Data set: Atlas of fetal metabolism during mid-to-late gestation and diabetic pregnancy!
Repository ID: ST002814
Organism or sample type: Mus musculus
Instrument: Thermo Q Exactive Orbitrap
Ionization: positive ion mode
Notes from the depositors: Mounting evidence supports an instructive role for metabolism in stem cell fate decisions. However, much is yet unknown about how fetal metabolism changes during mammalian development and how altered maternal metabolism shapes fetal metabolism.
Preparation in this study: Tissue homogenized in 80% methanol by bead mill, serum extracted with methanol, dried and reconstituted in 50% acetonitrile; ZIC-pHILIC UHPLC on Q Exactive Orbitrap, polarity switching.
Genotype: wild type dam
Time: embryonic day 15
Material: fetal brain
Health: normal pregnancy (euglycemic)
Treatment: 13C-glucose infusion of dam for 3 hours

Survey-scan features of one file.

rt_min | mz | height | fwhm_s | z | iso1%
13.09 | 160.1074 | 1.1e4 | 88 | - | -
13.09 | 158.0957 | 9.5e3 | 364 | - | -
13.09 | 180.9034 | 9.4e3 | 61 | - | -
13.09 | 295.1176 | 9.2e3 | 20 | - | -
13.09 | 198.0965 | 8.8e3 | 44 | - | -
13.09 | 216.1587 | 8.6e3 | 74 | - | -
13.09 | 169.0852 | 8.1e3 | 257 | - | -
13.09 | 319.0286 | 8.1e3 | 20 | - | -
13.09 | 501.9993 | 7.7e3 | 47 | - | -
13.09 | 118.0523 | 7.4e3 | 34 | - | -
13.09 | 156.9800 | 6.9e3 | 41 | - | -
13.09 | 406.2204 | 6.3e3 | 16 | - | -
13.09 | 218.8945 | 6.0e3 | 20 | - | -
13.15 | 175.1808 | 9.6e4 | 36 | - | -
13.15 | 175.1489 | 7.3e4 | 30 | - | -
13.15 | 175.1026 | 5.7e4 | 20 | - | -
13.15 | 175.1358 | 3.5e4 | 20 | - | -
13.15 | 275.0896 | 2.0e4 | 271 | - | -
13.15 | 570.9956 | 1.0e4 | 43 | - | -
13.15 | 354.2831 | 8.6e3 | 58 | - | -
13.20 | 123.0400 | 1.0e5 | 515 | 1 | 12
13.20 | 175.0834 | 1.9e4 | 37 | - | -
13.20 | 313.9818 | 8.5e3 | 146 | - | -
13.20 | 198.0065 | 7.4e3 | 147 | - | -
13.20 | 318.9373 | 7.4e3 | 58 | - | -
13.26 | 137.0704 | 2.2e5 | 33 | 1 | 8
13.26 | 220.9242 | 2.0e4 | 171 | - | -
13.26 | 396.9137 | 1.1e4 | 62 | - | -
13.26 | 242.9983 | 1.1e4 | 181 | - | -
13.26 | 164.0078 | 1.0e4 | 89 | - | -
13.26 | 200.1273 | 9.1e3 | 188 | - | -
13.26 | 244.9319 | 7.5e3 | 122 | - | -
13.26 | 332.0520 | 7.1e3 | 146 | - | -
13.26 | 141.1016 | 6.4e3 | 30 | - | -
13.32 | 164.0662 | 1.7e5 | 446 | 1 | 12
13.32 | 201.9721 | 1.2e4 | 219 | - | -
13.32 | 353.2052 | 6.8e3 | 27 | - | -
13.32 | 214.1791 | 6.5e3 | 161 | - | -
13.37 | 223.9533 | 1.5e4 | 233 | - | -
13.37 | 187.0955 | 9.1e3 | 67 | - | -
13.37 | 207.1237 | 9.0e3 | 178 | - | -
13.37 | 178.9854 | 8.7e3 | 188 | - | -
13.37 | 391.9586 | 8.1e3 | 61 | - | -
13.37 | 400.8849 | 7.7e3 | 55 | - | -
13.37 | 150.0261 | 7.4e3 | 67 | - | -
13.37 | 190.9566 | 7.4e3 | 151 | - | -
13.37 | 154.9897 | 6.5e3 | 30 | - | -
13.37 | 113.0596 | 5.8e3 | 40 | - | -
13.37 | 392.2853 | 5.3e3 | 313 | - | -
13.43 | 252.1620 | 3.8e4 | 27 | - | -
13.43 | 218.9833 | 1.5e4 | 240 | - | -
13.43 | 158.9213 | 1.1e4 | 171 | - | -
13.43 | 322.9086 | 9.8e3 | 90 | - | -
13.43 | 198.9424 | 6.7e3 | 80 | - | -
13.43 | 213.1312 | 6.4e3 | 27 | - | -
13.43 | 200.1827 | 6.4e3 | 338 | - | -
13.43 | 92.0707 | 6.4e3 | 259 | - | -
13.43 | 179.0098 | 5.5e3 | 266 | - | -
13.49 | 451.1173 | 1.4e5 | 17 | 1 | 22
13.49 | 142.9475 | 6.1e4 | 306 | - | -
13.49 | 473.0993 | 6.0e4 | 17 | 1 | 23
13.49 | 189.1236 | 3.4e4 | 21 | - | -
13.49 | 189.1218 | 1.4e4 | 34 | - | -
13.49 | 495.0820 | 1.3e4 | 21 | - | -
13.49 | 354.0340 | 9.6e3 | 139 | - | -
13.49 | 165.0699 | 8.8e3 | 269 | - | -
13.49 | 225.1219 | 7.4e3 | 293 | - | -
13.49 | 216.1224 | 6.1e3 | 290 | - | -
13.49 | 445.1627 | 5.8e3 | 17 | - | -
13.49 | 185.1530 | 5.6e3 | 38 | - | -
13.49 | 124.0036 | 5.0e3 | 24 | - | -
13.55 | 400.2210 | 3.3e4 | 24 | - | -
13.55 | 203.0058 | 2.7e4 | 180 | - | -
13.55 | 189.2026 | 2.2e4 | 24 | - | -
13.55 | 189.0664 | 1.7e4 | 27 | - | -
13.55 | 217.9490 | 1.6e4 | 250 | - | -
13.55 | 252.1292 | 9.5e3 | 21 | - | -
13.55 | 170.1283 | 4.4e3 | 27 | - | -
13.61 | 190.1310 | 8.4e4 | 24 | - | -
13.61 | 211.1159 | 4.6e4 | 27 | - | -
13.61 | 144.1126 | 4.3e4 | 27 | - | -
13.61 | 274.0556 | 1.8e4 | 292 | - | -
13.61 | 233.0977 | 1.4e4 | 27 | - | -
13.61 | 177.0539 | 7.4e3 | 313 | - | -
13.61 | 304.9352 | 5.2e3 | 228 | - | -
13.61 | 136.0753 | 5.1e3 | 34 | - | -
13.66 | 189.0632 | 2.2e4 | 21 | - | -
13.66 | 189.1696 | 1.3e4 | 17 | - | -
13.66 | 172.1072 | 1.1e4 | 24 | - | -
13.66 | 189.1477 | 9.5e3 | 52 | - | -
13.66 | 222.9200 | 9.1e3 | 213 | - | -
13.66 | 330.2004 | 6.2e3 | 286 | - | -
13.66 | 244.2260 | 5.2e3 | 24 | - | -
13.72 | 189.1050 | 5.9e4 | 28 | - | -
13.72 | 212.0103 | 3.5e4 | 31 | - | -
13.72 | 189.1648 | 3.2e4 | 24 | - | -
13.72 | 163.0322 | 1.9e4 | 306 | - | -
13.72 | 432.8848 | 8.5e3 | 268 | - | -
13.72 | 270.1797 | 7.3e3 | 259 | - | -
13.72 | 205.1176 | 6.7e3 | 31 | - | -
